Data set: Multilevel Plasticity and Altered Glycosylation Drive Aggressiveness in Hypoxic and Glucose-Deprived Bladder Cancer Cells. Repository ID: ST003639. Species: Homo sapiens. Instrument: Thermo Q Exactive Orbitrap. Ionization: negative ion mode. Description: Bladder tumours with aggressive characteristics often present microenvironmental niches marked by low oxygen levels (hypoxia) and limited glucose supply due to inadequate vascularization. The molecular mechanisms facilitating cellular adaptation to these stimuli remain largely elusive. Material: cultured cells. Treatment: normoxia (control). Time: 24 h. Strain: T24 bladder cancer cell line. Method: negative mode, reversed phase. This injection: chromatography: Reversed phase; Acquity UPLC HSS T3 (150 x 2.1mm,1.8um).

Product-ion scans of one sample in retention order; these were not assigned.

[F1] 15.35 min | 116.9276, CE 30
strong (>30%): 116.9276
medium (5-30%): 99.9248 66.0085
weak (<5%): 100.9248 90.0086 73.0281

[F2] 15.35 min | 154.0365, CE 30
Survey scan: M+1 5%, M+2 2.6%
strong (>30%): 127.0253 85.0033 87.9994
medium (5-30%): 96.9591 66.0086 154.0368
weak (<5%): 112.9358 102.1235 63.0851 58.9374

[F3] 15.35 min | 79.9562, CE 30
strong (>30%): 79.9562
weak (<5%): 67.0189 64.0215

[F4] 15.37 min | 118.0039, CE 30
strong (>30%): 66.0086
medium (5-30%): 118.0041 100.9251

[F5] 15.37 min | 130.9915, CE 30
strong (>30%): 61.9872

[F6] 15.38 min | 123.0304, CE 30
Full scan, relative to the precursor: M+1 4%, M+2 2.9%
strong (>30%): 96.0194
medium (5-30%): 79.9564 65.9973 109.9481 64.0054

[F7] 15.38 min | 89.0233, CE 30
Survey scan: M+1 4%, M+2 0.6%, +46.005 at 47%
strong (>30%): 89.0234
medium (5-30%): 87.1911 76.4616 64.0522 58.0209

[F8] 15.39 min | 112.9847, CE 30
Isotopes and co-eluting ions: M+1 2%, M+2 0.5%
strong (>30%): 68.9946
weak (<5%): 112.9850 95.9512

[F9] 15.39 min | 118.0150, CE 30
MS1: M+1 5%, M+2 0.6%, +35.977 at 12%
strong (>30%): 66.0086 118.0153
medium (5-30%): 100.9252

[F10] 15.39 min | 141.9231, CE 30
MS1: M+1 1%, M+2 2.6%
strong (>30%): 99.9248
medium (5-30%): 109.9330 141.9229 100.9251

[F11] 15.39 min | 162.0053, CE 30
strong (>30%): 115.9199 118.0152 66.0086
medium (5-30%): 61.9871 125.8991 116.9201 127.8968 118.9915

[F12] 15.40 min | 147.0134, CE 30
strong (>30%): 61.9872
weak (<5%): 57.9746
